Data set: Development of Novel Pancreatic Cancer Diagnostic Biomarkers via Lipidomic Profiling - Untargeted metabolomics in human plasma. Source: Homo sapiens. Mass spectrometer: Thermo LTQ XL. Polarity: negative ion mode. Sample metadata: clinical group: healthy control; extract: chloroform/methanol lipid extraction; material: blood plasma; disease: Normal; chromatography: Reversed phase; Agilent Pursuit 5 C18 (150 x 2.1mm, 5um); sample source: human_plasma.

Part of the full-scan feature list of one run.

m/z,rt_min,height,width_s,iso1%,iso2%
271.2,5.62,3.7e4,16,-,-
131.1,5.62,3.2e4,39,-,-
299.3,5.62,3.0e4,19,-,-
369.3,5.65,6.4e4,17,-,-
139.0,5.65,4.5e4,17,-,-
169.0,5.69,3.9e4,732,-,-
885.5,5.70,5.8e4,14,55,-
187.1,5.81,4.5e4,6,-,-
686.5,5.87,2.6e4,3,-,-
187.1,5.92,4.8e4,49,-,-
130.0,5.92,3.4e4,31,-,-
285.2,5.92,2.2e4,8,-,-
139.0,5.92,2.1e4,8,-,-
446.4,6.04,2.7e4,5,-,-
316.9,6.07,5.4e4,27,-,-
238.9,6.07,3.2e4,28,-,-
105.0,6.07,2.2e4,11,-,-
170.9,6.07,2.1e4,12,-,-
306.9,6.07,1.9e4,6,-,-
384.9,6.10,1.7e4,3,-,-
729.6,6.12,3.4e4,7,-,-
699.6,6.14,2.2e4,3,-,-
719.5,6.20,1.3e5,7,37,-
653.6,6.27,5.9e4,7,41,-
643.6,6.27,3.7e4,5,-,-
813.5,6.33,1.9e4,3,-,-
745.5,6.34,1.7e5,7,41,10
91.0,6.34,2.4e4,6,-,-
243.2,6.40,1.7e4,10,-,-
316.9,6.45,5.5e4,17,-,-
130.0,6.45,2.9e4,17,-,-
157.0,6.45,2.4e4,52,-,-
293.2,6.45,2.3e4,21,-,-
170.9,6.45,1.8e4,12,-,-
306.9,6.45,1.8e4,5,-,-
257.2,6.50,1.7e4,5,-,-
91.0,6.54,1.9e4,5,-,-
733.5,6.56,6.2e4,6,42,-
105.0,6.56,1.7e4,13,-,-
155.0,6.70,4.0e4,16,-,-
250.1,6.73,6.6e4,15,-,-
129.0,6.73,1.9e4,8,-,-
824.5,6.75,1.2e5,9,47,-
111.0,6.77,1.5e4,9,-,-
138.0,6.79,2.7e4,69,-,-
316.9,6.80,1.8e4,7,-,-
826.6,6.85,1.9e4,11,-,-
747.6,6.93,3.7e5,8,42,11
233.2,6.93,1.3e4,39,-,-
91.0,6.94,2.9e4,11,-,-
737.5,6.94,9.8e3,6,-,-
850.6,7.04,9.2e4,8,51,-
103.0,7.06,4.1e4,10,-,-
127.0,7.06,1.2e4,5,-,-
513.3,7.07,2.4e4,4,-,-
773.6,7.10,2.7e4,6,-,-
187.1,7.10,2.2e4,9,-,-
201.1,7.10,1.4e4,7,-,-
776.5,7.13,1.7e4,5,-,-
239.1,7.13,1.6e4,15,-,-
582.5,7.14,3.5e4,8,39,-
826.6,7.19,1.2e5,7,50,14
749.6,7.26,1.3e4,3,-,-
802.6,7.32,2.3e5,12,47,12
129.0,7.32,3.5e4,38,-,-
115.1,7.41,1.1e4,8,-,-
746.5,7.41,1.0e4,4,-,-
828.6,7.45,3.4e4,20,49,-
251.1,7.45,9.2e3,18,-,-
239.1,7.50,1.5e4,16,-,-
138.0,7.51,1.7e4,10,-,-
131.1,7.51,1.1e4,6,-,-
852.6,7.58,1.9e4,5,-,-
219.0,7.58,1.5e4,8,-,-
111.0,7.61,2.3e4,40,-,-
229.2,7.62,1.7e4,9,-,-
722.5,7.64,5.8e4,6,37,-
469.3,7.66,4.0e4,10,-,-
395.4,7.66,1.9e4,4,-,-
293.2,7.66,1.7e4,7,-,-
113.0,7.67,2.6e6,9,-,-
495.3,7.67,5.6e4,10,-,-
127.0,7.67,4.2e4,13,-,-
141.0,7.67,2.6e4,9,-,-
115.0,7.67,2.2e4,6,-,-
748.5,7.68,9.0e4,8,48,-
114.0,7.72,5.6e4,9,-,-
175.0,7.72,1.7e4,3,-,-
159.0,7.74,1.9e4,13,-,-
130.0,7.75,9.9e4,9,-,-
103.0,7.75,4.2e4,9,-,-
139.0,7.75,2.8e4,9,-,-
115.1,7.75,2.1e4,8,-,-
181.0,7.76,1.4e5,10,-,-
698.5,7.76,3.0e4,3,-,-
249.0,7.77,1.3e5,7,-,-
157.0,7.77,7.9e4,11,-,-
581.5,7.77,3.1e4,6,-,-
316.9,7.77,2.9e4,5,-,-
293.2,7.77,2.5e4,5,-,-
241.1,7.78,1.9e4,3,-,-
201.1,7.79,1.8e4,9,-,-
219.0,7.83,1.4e4,9,-,-
812.6,7.84,2.0e4,5,-,-
138.0,7.84,1.8e4,8,-,-
239.1,7.84,1.6e4,11,-,-
159.1,7.88,1.8e4,6,-,-
816.6,7.88,1.6e4,4,-,-
131.1,7.88,1.3e4,7,-,-
775.6,7.89,8.4e4,7,42,-
778.6,7.95,3.0e4,7,48,-
878.6,7.96,1.7e4,6,-,-
748.5,8.02,1.2e4,6,-,-
103.0,8.04,2.4e4,15,-,-
804.6,8.08,1.8e5,12,47,15
111.0,8.14,2.8e4,45,-,-
250.1,8.23,6.9e4,52,-,-
854.6,8.23,5.5e4,9,49,-
249.0,8.27,1.8e4,6,-,-
157.0,8.27,1.3e4,6,-,-
201.1,8.28,1.2e4,6,-,-
131.1,8.28,1.1e4,21,-,-
219.0,8.30,1.4e4,11,-,-
233.2,8.38,1.2e4,35,-,-
115.2,8.38,9.3e3,6,-,-
831.6,8.39,6.3e4,13,29,-
129.0,8.39,4.2e4,37,-,-
91.0,8.39,2.0e4,44,-,-
830.6,8.44,1.2e5,14,-,-
751.5,8.69,1.6e4,4,-,-
750.5,8.73,2.8e4,9,-,-
129.0,8.79,1.2e4,8,-,-
138.0,8.82,1.9e4,115,-,-
856.6,8.82,1.6e4,7,-,-
219.0,8.82,1.6e4,26,-,-
145.1,8.83,2.4e4,168,-,-
131.1,8.87,1.5e4,44,-,-
173.1,8.92,5.7e4,56,-,-
187.1,8.92,2.9e4,55,-,-
243.2,8.92,1.3e4,13,-,-
157.0,8.93,2.3e4,41,-,-
229.2,8.99,1.6e4,39,-,-
215.2,8.99,1.4e4,30,-,-
306.9,8.99,1.4e4,3,-,-
249.0,9.02,1.2e5,24,-,-
181.0,9.02,1.1e5,44,-,-
316.9,9.02,5.0e4,17,-,-
238.9,9.02,2.6e4,22,-,-
159.1,9.02,2.2e4,134,-,-
170.9,9.02,1.5e4,10,-,-
105.0,9.02,1.4e4,11,-,-
103.0,9.03,4.3e4,43,-,-
130.0,9.03,3.3e4,22,-,-
175.0,9.03,2.2e4,47,-,-
803.6,9.16,4.6e4,10,51,-
830.6,9.16,1.5e4,18,-,-
91.0,9.24,1.6e4,6,-,-
219.0,9.24,1.4e4,30,-,-
829.6,9.36,2.9e4,23,-,-
832.6,9.37,2.8e4,12,56,-
111.0,9.37,1.9e4,25,-,-
129.0,9.37,1.8e4,26,-,-
127.0,9.37,1.3e4,10,-,-
855.7,9.42,4.7e4,15,50,-
215.2,9.66,1.5e4,10,-,-
157.0,9.67,2.0e4,72,-,-
242.9,9.67,1.6e4,13,-,-
227.0,10.03,1.8e4,10,-,-
229.2,10.08,2.0e4,69,-,-
293.2,10.08,1.6e4,14,-,-
201.1,10.22,2.4e4,70,-,-
238.9,10.36,4.2e4,61,-,-
249.0,10.37,1.8e5,65,-,-
181.0,10.37,1.6e5,67,-,-
170.9,10.43,2.3e4,62,-,-
103.0,10.44,6.4e4,63,-,-
130.0,10.44,4.6e4,61,-,-
384.9,10.44,2.9e4,41,-,-
105.0,10.44,2.1e4,57,-,-
316.9,10.45,8.4e4,61,-,-
306.9,10.45,2.6e4,59,-,-
175.0,10.56,4.5e4,65,-,-
227.0,10.56,2.1e4,28,-,-
242.9,10.56,2.1e4,39,-,-
857.7,10.73,8.0e4,15,53,14
831.7,10.73,4.0e4,14,55,-
111.0,10.80,1.9e4,16,-,-
91.0,10.80,1.3e4,10,-,-
129.0,10.82,2.1e4,16,-,-
127.0,10.82,1.3e4,12,-,-
159.1,11.00,1.9e4,16,-,-
229.2,11.05,1.3e4,12,-,-
692.6,11.27,4.6e4,12,47,-
666.6,11.27,3.2e4,12,-,-
682.6,11.27,2.2e4,7,-,-
145.1,11.79,1.8e4,52,-,-
157.0,12.09,1.7e4,37,-,-
105.0,12.15,2.7e4,115,-,-
240.9,12.17,2.1e4,21,-,-
384.9,12.37,3.8e4,59,-,-
